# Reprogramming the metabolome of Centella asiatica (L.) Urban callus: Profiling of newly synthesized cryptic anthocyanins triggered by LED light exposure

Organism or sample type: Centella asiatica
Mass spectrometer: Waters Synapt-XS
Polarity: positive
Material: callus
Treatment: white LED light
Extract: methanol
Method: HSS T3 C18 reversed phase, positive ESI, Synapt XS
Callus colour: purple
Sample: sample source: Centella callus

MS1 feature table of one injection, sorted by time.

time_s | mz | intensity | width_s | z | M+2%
615 | 369.113 | 2.1e2 | 3 | - | -
615 | 181.064 | 2.0e2 | 2 | - | -
615 | 467.324 | 1.9e2 | 4 | - | -
615 | 361.157 | 2.8e2 | 2 | - | -
615 | 553.369 | 2.5e2 | 3 | - | -
615 | 552.321 | 2.0e2 | 2 | - | -
615 | 1250.412 | 2.0e2 | 2 | 1 | -
615 | 1250.442 | 1.9e2 | 3 | 1 | 41
616 | 489.314 | 2.2e2 | 3 | - | -
616 | 368.219 | 2.4e2 | 2 | - | -
616 | 489.305 | 2.1e2 | 3 | - | -
616 | 194.136 | 2.8e2 | 5 | - | -
616 | 398.207 | 2.4e2 | 3 | - | -
616 | 199.194 | 1.9e2 | 3 | - | -
616 | 436.260 | 2.9e2 | 2 | - | -
616 | 249.134 | 2.5e2 | 2 | - | -
616 | 599.323 | 2.4e2 | 2 | 1 | -
617 | 441.213 | 5.0e2 | 3 | - | -
617 | 325.136 | 2.6e2 | 5 | - | -
617 | 354.316 | 3.8e2 | 11 | - | -
618 | 200.006 | 3.9e2 | 6 | - | -
618 | 280.122 | 3.9e2 | 12 | - | -
618 | 343.192 | 2.6e2 | 2 | - | -
618 | 429.206 | 2.3e2 | 3 | - | -
618 | 174.148 | 1.9e2 | 3 | - | -
619 | 295.122 | 2.2e2 | 2 | - | -
619 | 455.266 | 4.2e2 | 2 | - | -
619 | 543.200 | 3.5e2 | 3 | 1 | -
619 | 527.220 | 4.7e2 | 3 | - | -
619 | 343.198 | 2.9e2 | 3 | - | -
619 | 343.205 | 2.9e2 | 2 | - | -
619 | 429.213 | 2.1e2 | 2 | - | -
620 | 475.175 | 2.2e2 | 3 | - | -
620 | 489.309 | 2.0e2 | 3 | - | -
620 | 591.225 | 2.5e2 | 3 | - | -
620 | 333.183 | 4.1e2 | 3 | - | -
620 | 279.182 | 1.8e2 | 4 | - | -
620 | 290.113 | 3.6e2 | 3 | - | -
620 | 249.083 | 3.1e2 | 3 | - | -
620 | 343.146 | 2.1e2 | 3 | - | -
621 | 573.215 | 3.4e2 | 3 | 1 | -
621 | 608.246 | 3.0e2 | 2 | 1 | -
621 | 174.144 | 2.5e2 | 26 | - | -
621 | 555.198 | 3.1e2 | 2 | - | -
621 | 229.161 | 1.9e2 | 5 | - | -
621 | 443.226 | 3.2e2 | 4 | - | -
621 | 236.108 | 3.2e2 | 2 | - | -
621 | 199.195 | 2.3e2 | 3 | - | -
621 | 357.123 | 4.6e2 | 1 | - | -
621 | 574.295 | 2.0e2 | 1 | - | -
622 | 567.119 | 3.2e2 | 3 | - | -
622 | 569.113 | 2.5e2 | 2 | - | -
622 | 599.332 | 1.8e2 | 1 | - | -
622 | 562.154 | 2.4e2 | 3 | - | -
622 | 602.208 | 2.2e2 | 3 | - | -
622 | 357.128 | 5.1e2 | 3 | - | -
622 | 405.118 | 4.4e2 | 3 | - | -
622 | 602.194 | 2.4e2 | 2 | 1 | -
622 | 339.113 | 2.2e2 | 2 | - | -
623 | 187.140 | 2.6e2 | 2 | - | -
623 | 531.192 | 2.3e2 | 3 | - | -
623 | 575.417 | 1.9e2 | 3 | - | -
623 | 531.201 | 2.5e2 | 2 | - | -
623 | 359.268 | 1.8e2 | 7 | - | -
624 | 432.230 | 4.1e2 | 3 | - | -
624 | 597.402 | 3.1e2 | 3 | 1 | -
624 | 194.135 | 2.8e2 | 5 | - | -
624 | 174.146 | 2.2e2 | 1 | - | -
624 | 575.427 | 2.1e2 | 2 | - | -
624 | 592.448 | 2.5e2 | 2 | 1 | -
624 | 501.198 | 2.0e2 | 3 | - | -
625 | 501.179 | 2.4e2 | 3 | 1 | -
625 | 429.210 | 2.0e2 | 3 | - | -
625 | 479.198 | 1.9e2 | 2 | - | -
626 | 187.144 | 3.5e2 | 17 | - | -
626 | 199.198 | 2.4e2 | 3 | - | -
626 | 174.143 | 2.2e2 | 13 | - | -
626 | 325.133 | 1.8e2 | 2 | - | -
626 | 553.337 | 3.8e2 | 3 | 1 | -
626 | 229.162 | 3.4e2 | 3 | - | -
627 | 354.313 | 2.9e2 | 2 | - | -
627 | 575.320 | 2.5e2 | 2 | - | -
628 | 165.130 | 1.9e2 | 7 | - | -
629 | 207.144 | 4.5e2 | 4 | - | -
629 | 466.178 | 2.4e2 | 3 | - | -
629 | 359.266 | 1.9e2 | 3 | - | -
629 | 460.225 | 5.8e2 | 2 | - | -
629 | 843.361 | 2.1e2 | 2 | - | -
630 | 432.156 | 3.3e2 | 2 | - | -
630 | 413.178 | 3.3e2 | 3 | - | -
630 | 246.585 | 3.9e2 | 3 | - | -
630 | 255.123 | 3.7e2 | 3 | - | -
630 | 458.245 | 2.6e2 | 3 | - | -
630 | 844.321 | 2.4e2 | 2 | 2 | -
630 | 273.085 | 2.4e2 | 1 | - | -
630 | 638.246 | 2.2e2 | 2 | - | -
630 | 433.214 | 2.0e2 | 2 | - | -
630 | 189.108 | 5.7e2 | 3 | - | -
630 | 842.387 | 5.6e2 | 2 | 1 | -
630 | 443.122 | 4.3e2 | 2 | 1 | -
630 | 213.058 | 3.4e2 | 2 | - | -
630 | 843.405 | 3.1e2 | 2 | - | -
630 | 274.137 | 2.4e2 | 2 | - | -
630 | 227.129 | 2.0e2 | 2 | - | -
630 | 453.152 | 2.0e2 | 2 | - | -
630 | 678.272 | 2.0e2 | 2 | - | -
630 | 727.226 | 1.9e2 | 1 | - | -
630 | 321.104 | 5.2e2 | 3 | - | -
630 | 848.330 | 3.5e2 | 2 | - | -
630 | 267.100 | 3.5e2 | 4 | - | -
630 | 853.330 | 2.0e2 | 2 | 2 | -
630 | 502.161 | 1.9e2 | 2 | - | -
630 | 530.272 | 1.8e2 | 3 | - | -
631 | 339.113 | 5.0e2 | 3 | 1 | -
631 | 413.186 | 2.7e2 | 3 | - | -
631 | 844.343 | 2.6e2 | 1 | - | -
631 | 502.234 | 2.5e2 | 3 | 1 | -
631 | 745.249 | 2.0e2 | 2 | - | -
631 | 553.341 | 4.3e2 | 2 | - | -
631 | 547.230 | 4.0e2 | 3 | 1 | -
631 | 452.146 | 3.4e2 | 3 | - | -
631 | 842.415 | 3.3e2 | 1 | - | -
631 | 438.168 | 2.2e2 | 3 | - | -
631 | 501.184 | 2.5e2 | 2 | - | -
631 | 225.153 | 1.8e2 | 6 | - | -
631 | 501.190 | 2.1e2 | 3 | - | -
632 | 553.333 | 3.0e2 | 1 | 1 | -
632 | 223.118 | 2.3e2 | 1 | - | -
632 | 359.275 | 2.2e2 | 3 | - | -
632 | 791.342 | 2.3e2 | 2 | 1 | -
632 | 445.196 | 2.2e2 | 1 | - | -
632 | 415.194 | 2.2e2 | 4 | - | -
632 | 199.199 | 2.2e2 | 1 | - | -
632 | 445.178 | 2.0e2 | 2 | - | -
632 | 445.185 | 4.2e2 | 2 | 1 | -
632 | 193.067 | 4.0e2 | 2 | - | -
632 | 575.318 | 3.2e2 | 2 | - | -
632 | 636.476 | 3.1e2 | 2 | 1 | -
632 | 641.432 | 2.5e2 | 3 | - | -
632 | 415.188 | 2.2e2 | 2 | - | -
632 | 386.138 | 2.1e2 | 3 | - | -
632 | 389.160 | 2.0e2 | 3 | - | -
632 | 351.120 | 2.6e2 | 2 | - | -
632 | 641.419 | 2.2e2 | 1 | - | -
633 | 229.163 | 2.0e2 | 5 | - | -
634 | 280.123 | 3.2e2 | 3 | - | -
634 | 171.165 | 5.7e2 | 18 | - | -
635 | 359.270 | 2.2e2 | 6 | - | -
635 | 553.338 | 1.9e2 | 6 | - | -
635 | 331.236 | 3.2e2 | 3 | - | -
635 | 194.135 | 2.8e2 | 9 | - | -
636 | 325.136 | 4.5e2 | 3 | - | -
636 | 174.147 | 2.1e2 | 4 | - | -
636 | 280.120 | 3.8e2 | 10 | - | -
636 | 343.151 | 3.1e2 | 2 | - | -
637 | 1176.475 | 2.2e2 | 2 | 1 | -
637 | 1175.433 | 2.0e2 | 2 | 1 | 34
637 | 517.216 | 1.8e2 | 3 | - | -
637 | 532.198 | 3.7e2 | 2 | 1 | -
637 | 321.104 | 2.8e2 | 3 | - | -
637 | 309.102 | 2.8e2 | 2 | - | -
637 | 1175.454 | 2.6e2 | 2 | 1 | 31
637 | 1175.502 | 2.6e2 | 2 | 1 | -
637 | 359.275 | 2.2e2 | 4 | - | -
637 | 308.093 | 1.9e2 | 2 | - | -
637 | 199.198 | 2.4e2 | 3 | - | -
638 | 575.316 | 1.8e2 | 5 | - | -
638 | 200.006 | 3.3e2 | 17 | - | -
639 | 199.195 | 2.1e2 | 7 | - | -
640 | 680.503 | 3.1e2 | 2 | - | -
640 | 685.475 | 2.0e2 | 2 | - | -
640 | 359.280 | 1.9e2 | 3 | - | -
640 | 325.134 | 2.0e2 | 1 | - | -
640 | 227.147 | 1.8e2 | 3 | - | -
640 | 249.131 | 2.5e2 | 3 | - | -
640 | 528.200 | 1.8e2 | 3 | - | -
641 | 527.206 | 4.5e2 | 3 | 1 | -
641 | 354.314 | 3.0e2 | 2 | - | -
641 | 229.163 | 2.4e2 | 5 | - | -
641 | 685.439 | 2.1e2 | 2 | - | -
641 | 194.133 | 1.8e2 | 1 | - | -
642 | 599.214 | 2.2e2 | 3 | - | -
642 | 531.210 | 2.2e2 | 1 | - | -
642 | 387.141 | 4.1e2 | 2 | - | -
643 | 359.271 | 2.7e2 | 3 | - | -
643 | 685.460 | 2.1e2 | 3 | - | -
643 | 424.257 | 2.0e2 | 3 | - | -
644 | 174.140 | 2.3e2 | 2 | - | -
644 | 680.523 | 2.2e2 | 3 | - | -
644 | 680.498 | 2.1e2 | 2 | - | -
644 | 429.209 | 4.7e2 | 3 | - | -
645 | 369.136 | 4.5e2 | 2 | - | -
645 | 726.266 | 2.1e2 | 1 | - | -
645 | 387.143 | 5.2e2 | 3 | 1 | -
645 | 235.189 | 1.9e2 | 2 | - | -
645 | 325.138 | 1.9e2 | 5 | - | -
645 | 747.260 | 5.3e2 | 3 | - | -
645 | 748.245 | 2.1e2 | 3 | - | -
645 | 527.283 | 2.0e2 | 2 | - | -
646 | 599.323 | 1.8e2 | 5 | 1 | -
